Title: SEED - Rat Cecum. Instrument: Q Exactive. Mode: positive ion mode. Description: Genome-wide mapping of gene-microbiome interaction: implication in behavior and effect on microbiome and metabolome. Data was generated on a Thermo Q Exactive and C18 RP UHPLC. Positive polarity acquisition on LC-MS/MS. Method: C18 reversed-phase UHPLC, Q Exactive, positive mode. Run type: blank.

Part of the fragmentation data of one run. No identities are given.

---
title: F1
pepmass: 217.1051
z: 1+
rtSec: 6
mz: [84.9596, 123.0239, 173.1075, 217.1050]
h: [5, 12, 14, 100]

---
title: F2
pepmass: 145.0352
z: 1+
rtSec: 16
mz: [62.9294, 84.9597, 97.0076, 102.9702, 103.9557, 104.0089, 121.9661, 122.0191]
h: [7, 28, 8, 6, 4, 5, 40, 100]

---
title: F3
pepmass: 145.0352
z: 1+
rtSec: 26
mz: [62.9295, 84.9598, 97.0075, 102.9704, 121.9662, 122.0192]
h: [4, 29, 9, 5, 19, 100]

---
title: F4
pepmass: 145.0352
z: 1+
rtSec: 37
mz: [62.9293, 84.9597, 97.0075, 102.9701, 121.9660, 122.0191]
h: [4, 31, 7, 6, 23, 100]

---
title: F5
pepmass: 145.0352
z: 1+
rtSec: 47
mz: [84.9598, 97.0077, 121.9662, 122.0192]
h: [29, 7, 20, 100]

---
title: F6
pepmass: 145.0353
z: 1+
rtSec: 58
mz: [84.9598, 97.0077, 102.9702, 104.0086, 121.9662, 122.0192]
h: [28, 7, 4, 4, 21, 100]

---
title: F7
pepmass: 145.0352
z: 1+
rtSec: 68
mz: [84.9598, 97.0076, 102.9702, 121.9662, 122.0192]
h: [28, 7, 6, 21, 100]

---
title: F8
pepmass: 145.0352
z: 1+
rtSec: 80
mz: [84.9598, 97.0076, 102.9701, 121.9661, 122.0192]
h: [29, 7, 5, 19, 100]

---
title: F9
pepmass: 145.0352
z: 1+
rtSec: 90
mz: [84.9598, 97.0075, 102.9702, 121.9661, 122.0192]
h: [26, 8, 4, 18, 100]

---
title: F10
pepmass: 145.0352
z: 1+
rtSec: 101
mz: [84.9597, 97.0077, 102.9701, 121.9660, 122.0191]
h: [26, 7, 5, 19, 100]

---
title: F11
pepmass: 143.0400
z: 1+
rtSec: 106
mz: [78.9972, 84.9598, 97.0076, 102.0129, 102.9703, 120.0236]
h: [6, 56, 21, 9, 8, 100]

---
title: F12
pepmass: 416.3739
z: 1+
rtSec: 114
mz: [95.0856, 145.8251, 273.3155, 283.2639, 297.2770, 298.2834, 416.3729]
h: [7, 7, 8, 53, 100, 9, 17]

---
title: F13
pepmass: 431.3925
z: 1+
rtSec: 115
mz: [57.0703, 89.0597, 311.2939, 312.2975, 431.3958]
h: [4, 6, 100, 57, 19]

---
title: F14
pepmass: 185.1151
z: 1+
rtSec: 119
mz: [58.0656, 59.0733, 61.0106, 79.0211, 84.9598, 91.0543, 102.9703, 108.1363, 120.9649, 125.9871, 143.9971, 148.0244, 162.0074, 163.1149, 167.9666, 185.1152]
h: [27, 11, 4, 4, 69, 3, 8, 3, 7, 4, 12, 3, 4, 12, 3, 100]

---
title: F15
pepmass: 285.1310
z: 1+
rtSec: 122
mz: [57.0704, 60.0814, 71.0858, 73.9188, 132.1696, 220.9059, 285.1305]
h: [7, 5, 5, 4, 5, 5, 100]

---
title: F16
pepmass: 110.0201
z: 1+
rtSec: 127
mz: [67.0546, 77.9990, 81.0699, 87.0041, 96.0093]
h: [9, 12, 4, 100, 11]

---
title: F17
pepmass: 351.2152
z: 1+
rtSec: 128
mz: [62.3109, 83.8040, 89.3948, 119.6759, 152.7844, 302.5822, 351.2144]
h: [5, 6, 7, 7, 7, 7, 100]

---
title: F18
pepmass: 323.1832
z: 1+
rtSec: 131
mz: [51.0023, 201.9062, 323.1838]
h: [4, 5, 100]

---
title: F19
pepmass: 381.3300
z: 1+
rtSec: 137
mz: [129.0480, 131.0274, 142.1706, 145.0429, 200.8029, 323.8578, 363.3187, 365.2982, 381.3300]
h: [21, 4, 2, 21, 2, 2, 4, 4, 100]

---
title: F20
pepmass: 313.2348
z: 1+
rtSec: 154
mz: [55.0546, 57.0704, 67.0546, 67.9089, 69.0702, 71.0858, 84.9598, 87.9771, 95.0852, 101.0597, 113.0602, 268.2635, 271.8354, 313.2344]
h: [3, 6, 7, 3, 4, 3, 3, 2, 4, 5, 3, 5, 3, 100]

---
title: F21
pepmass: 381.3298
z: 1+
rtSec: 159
mz: [113.0165, 129.0479, 131.0273, 145.0428, 147.0220, 347.2874, 363.3194, 364.3221, 365.2971, 381.3298]
h: [1, 23, 3, 27, 2, 3, 8, 2, 3, 100]

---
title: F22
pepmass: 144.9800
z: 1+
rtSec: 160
mz: [62.9295, 103.9556, 121.9662, 144.9822]
h: [17, 13, 100, 4]

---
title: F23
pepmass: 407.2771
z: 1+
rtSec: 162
mz: [57.0704, 89.0599, 223.1624, 281.1725, 338.8680, 372.1735, 407.2765]
h: [7, 7, 6, 11, 5, 5, 100]

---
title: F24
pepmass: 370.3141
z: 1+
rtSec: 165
mz: [73.0471, 77.0054, 91.0574, 95.0159, 118.0319, 136.0424, 268.9781, 285.0093, 303.0193, 355.0700, 370.3136]
h: [40, 5, 100, 14, 21, 92, 13, 61, 8, 36, 23]

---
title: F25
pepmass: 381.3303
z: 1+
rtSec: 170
mz: [57.9625, 112.1217, 129.0476, 131.0274, 145.0426, 243.2125, 359.0298, 363.3188, 365.3002, 381.3292]
h: [1, 2, 19, 2, 22, 2, 2, 7, 2, 100]

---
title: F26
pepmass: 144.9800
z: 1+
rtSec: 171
mz: [62.9295, 103.9556, 121.9662]
h: [19, 13, 100]

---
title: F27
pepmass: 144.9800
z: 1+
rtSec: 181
mz: [62.9295, 103.9555, 121.9662, 144.9821]
h: [17, 13, 100, 5]

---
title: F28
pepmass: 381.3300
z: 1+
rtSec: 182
mz: [129.0477, 145.0426, 363.3206, 365.2991, 381.3296]
h: [15, 24, 8, 3, 100]

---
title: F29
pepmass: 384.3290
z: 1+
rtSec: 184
mz: [78.8988, 92.0527, 324.3262, 384.3293]
h: [2, 11, 3, 100]

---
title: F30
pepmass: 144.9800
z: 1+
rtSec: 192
mz: [62.9294, 103.9556, 121.9661, 144.9822]
h: [18, 13, 100, 5]

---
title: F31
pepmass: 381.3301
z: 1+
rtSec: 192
mz: [67.9607, 129.0478, 145.0427, 152.0143, 221.1812, 263.7380, 364.3221, 365.2989, 381.3294]
h: [3, 16, 12, 3, 3, 3, 4, 3, 100]

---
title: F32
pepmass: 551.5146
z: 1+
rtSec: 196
mz: [50.0276, 56.0415, 61.0339, 69.0252, 118.8421, 141.1564, 170.8162, 219.7498, 281.2943, 282.2778, 282.3042, 295.2740, 296.2577, 299.3050, 313.2862, 333.0379, 524.4415, 551.5156]
h: [4, 4, 5, 5, 5, 5, 6, 5, 21, 100, 7, 32, 78, 8, 8, 6, 6, 8]

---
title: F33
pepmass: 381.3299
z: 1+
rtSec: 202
mz: [58.3235, 64.7091, 87.6049, 100.3166, 101.4070, 129.0475, 145.0428, 324.4050, 381.3294]
h: [4, 5, 5, 5, 5, 27, 22, 6, 100]

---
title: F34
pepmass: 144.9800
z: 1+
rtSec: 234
mz: [62.9295, 103.9556, 121.9661, 144.9821]
h: [18, 11, 100, 4]

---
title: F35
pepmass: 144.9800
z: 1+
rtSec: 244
mz: [62.9295, 103.9556, 121.9662]
h: [20, 13, 100]

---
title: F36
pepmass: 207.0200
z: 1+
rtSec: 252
mz: [115.9641, 116.9719, 133.9747, 165.9906, 184.0017]
h: [100, 5, 30, 9, 11]

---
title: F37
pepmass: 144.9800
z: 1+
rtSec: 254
mz: [62.9295, 103.9556, 121.9662, 144.9823]
h: [17, 11, 100, 4]

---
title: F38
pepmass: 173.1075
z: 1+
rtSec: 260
mz: [87.0190, 97.0696, 130.0243, 149.9408, 157.8507, 159.0124, 173.1073]
h: [12, 3, 4, 4, 3, 3, 100]

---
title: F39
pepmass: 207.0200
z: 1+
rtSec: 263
mz: [115.9641, 133.9745, 156.9909, 165.9911, 184.0017]
h: [100, 29, 5, 8, 14]

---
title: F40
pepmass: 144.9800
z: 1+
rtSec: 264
mz: [62.9295, 103.9556, 121.9661, 144.9821]
h: [17, 14, 100, 5]

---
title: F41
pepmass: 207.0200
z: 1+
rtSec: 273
mz: [115.9640, 133.9746, 156.9908, 165.9908, 184.0015]
h: [100, 29, 4, 8, 12]

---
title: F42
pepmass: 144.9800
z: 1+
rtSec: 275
mz: [62.9295, 103.9555, 121.9662]
h: [19, 14, 100]

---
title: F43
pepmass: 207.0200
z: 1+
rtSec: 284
mz: [115.9640, 133.9746, 156.9908, 165.9911, 184.0013]
h: [100, 29, 4, 8, 14]

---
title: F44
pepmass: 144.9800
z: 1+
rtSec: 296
mz: [62.9295, 103.9555, 121.9661, 144.9822]
h: [16, 11, 100, 4]

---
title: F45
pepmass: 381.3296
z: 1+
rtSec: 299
mz: [84.9682, 93.0147, 94.9009, 145.0428, 210.7679, 243.2729, 381.3298]
h: [6, 5, 7, 25, 6, 7, 100]

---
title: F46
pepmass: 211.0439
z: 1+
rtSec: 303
mz: [119.9569, 128.9503, 137.9681, 146.9624, 151.0112, 152.0067, 168.0768, 188.8745]
h: [36, 10, 5, 5, 11, 100, 21, 5]

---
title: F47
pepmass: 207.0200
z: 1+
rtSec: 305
mz: [115.9641, 116.9715, 133.9746, 156.9907, 165.9916, 184.0018]
h: [100, 4, 26, 5, 7, 11]

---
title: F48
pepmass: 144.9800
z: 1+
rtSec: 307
mz: [62.9294, 103.9555, 121.9661, 144.9820]
h: [19, 12, 100, 5]

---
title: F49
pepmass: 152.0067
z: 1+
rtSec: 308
mz: [88.0043, 89.0021, 97.0096, 98.0072, 100.0141, 110.0711, 111.0201, 115.9640, 133.9745, 138.9798]
h: [100, 24, 41, 5, 25, 8, 19, 13, 13, 5]

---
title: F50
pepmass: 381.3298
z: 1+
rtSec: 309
mz: [58.0448, 63.8973, 129.0484, 145.0430, 243.2416, 363.3204, 381.3299]
h: [3, 3, 19, 18, 5, 7, 100]

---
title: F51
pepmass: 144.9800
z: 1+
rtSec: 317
mz: [62.9294, 103.9555, 121.9661, 144.9821]
h: [19, 12, 100, 4]

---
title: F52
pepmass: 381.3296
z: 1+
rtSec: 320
mz: [66.9143, 126.9992, 129.0475, 145.0431, 162.1658, 363.3212, 381.3298]
h: [2, 3, 19, 18, 3, 6, 100]

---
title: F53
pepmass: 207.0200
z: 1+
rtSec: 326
mz: [115.9640, 116.9721, 133.9745, 156.9907, 165.9911, 184.0014]
h: [100, 5, 27, 5, 8, 11]

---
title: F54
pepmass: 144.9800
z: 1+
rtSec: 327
mz: [62.9294, 103.9555, 121.9660, 144.9821]
h: [19, 14, 100, 5]

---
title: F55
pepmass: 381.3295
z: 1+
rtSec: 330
mz: [87.8935, 129.0479, 145.0426, 255.1979, 363.3172, 365.2973, 381.3293]
h: [2, 18, 23, 2, 5, 3, 100]

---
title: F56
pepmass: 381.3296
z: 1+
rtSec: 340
mz: [51.9761, 52.0814, 96.9255, 129.0478, 131.0273, 145.0429, 146.0435, 287.7210, 363.3191, 365.3008, 381.3295]
h: [1, 1, 1, 22, 2, 20, 2, 1, 8, 3, 100]

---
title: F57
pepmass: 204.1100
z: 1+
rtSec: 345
mz: [72.9372, 113.9637, 131.9742, 154.9901, 162.1027, 163.0977, 187.0980, 204.1099]
h: [7, 100, 36, 10, 5, 5, 5, 17]

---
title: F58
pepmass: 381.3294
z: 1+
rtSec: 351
mz: [69.0450, 113.0167, 129.0478, 131.0270, 145.0427, 147.0218, 345.2737, 347.2877, 363.3192, 364.3199, 365.2989, 381.3293]
h: [1, 1, 20, 3, 24, 2, 1, 2, 6, 2, 3, 100]

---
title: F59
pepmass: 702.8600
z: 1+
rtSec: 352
mz: [90.9766, 158.9641, 226.9517, 362.9259]
h: [60, 61, 100, 9]

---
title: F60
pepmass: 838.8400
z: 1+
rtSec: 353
mz: [90.9766, 158.9638, 226.9514, 297.1217, 373.0330, 485.7496]
h: [56, 60, 100, 6, 7, 5]

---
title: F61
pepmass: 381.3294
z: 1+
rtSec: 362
mz: [129.0478, 131.0271, 145.0428, 147.0222, 347.2874, 363.3183, 364.3221, 365.2977, 381.3295]
h: [16, 3, 20, 1, 3, 5, 1, 3, 100]

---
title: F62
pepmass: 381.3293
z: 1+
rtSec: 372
mz: [68.9909, 97.9915, 129.0477, 145.0429, 183.8921, 268.7147, 351.9533, 363.3183, 365.2976, 381.3293]
h: [2, 2, 23, 23, 2, 2, 2, 4, 3, 100]

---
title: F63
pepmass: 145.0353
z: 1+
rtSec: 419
mz: [84.9598, 97.0077, 121.9662, 122.0192]
h: [21, 6, 24, 100]

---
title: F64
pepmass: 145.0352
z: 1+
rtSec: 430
mz: [62.9295, 84.9598, 97.0077, 102.9702, 104.0085, 121.9662, 122.0192]
h: [5, 23, 7, 4, 4, 26, 100]

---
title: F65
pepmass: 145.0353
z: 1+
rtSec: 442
mz: [62.9294, 84.9598, 97.0076, 102.9703, 104.0087, 121.9662, 122.0192]
h: [5, 30, 7, 4, 4, 23, 100]

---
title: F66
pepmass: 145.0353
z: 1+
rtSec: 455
mz: [62.9296, 84.9598, 97.0076, 102.9704, 104.0086, 121.9662, 122.0192]
h: [6, 28, 7, 5, 4, 30, 100]

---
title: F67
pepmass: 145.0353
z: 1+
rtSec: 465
mz: [62.9294, 84.9598, 97.0076, 102.9702, 103.9556, 121.9662, 122.0192]
h: [5, 26, 8, 5, 4, 28, 100]

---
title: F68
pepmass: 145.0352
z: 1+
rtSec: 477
mz: [62.9294, 84.9597, 97.0076, 102.9703, 121.9661, 122.0192]
h: [5, 35, 9, 4, 27, 100]

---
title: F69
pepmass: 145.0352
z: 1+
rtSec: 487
mz: [62.9295, 84.9598, 97.0077, 121.9661, 122.0192]
h: [4, 26, 8, 25, 100]

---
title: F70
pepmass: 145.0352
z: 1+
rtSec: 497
mz: [62.9294, 84.9598, 97.0076, 102.9702, 121.9661, 122.0191]
h: [5, 32, 7, 5, 24, 100]

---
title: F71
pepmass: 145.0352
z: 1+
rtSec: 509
mz: [84.9597, 97.0075, 121.9661, 122.0192]
h: [27, 7, 24, 100]

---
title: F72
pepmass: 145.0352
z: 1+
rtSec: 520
mz: [62.9295, 84.9598, 97.0076, 102.9702, 121.9661, 122.0191]
h: [5, 33, 8, 5, 25, 100]

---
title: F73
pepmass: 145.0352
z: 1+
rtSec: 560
mz: [84.9597, 97.0077, 102.9702, 121.9661, 122.0191]
h: [31, 6, 5, 23, 100]

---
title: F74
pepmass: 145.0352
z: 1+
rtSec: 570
mz: [62.9294, 84.9597, 97.0074, 102.9702, 121.9661, 122.0191]
h: [5, 30, 7, 6, 23, 100]
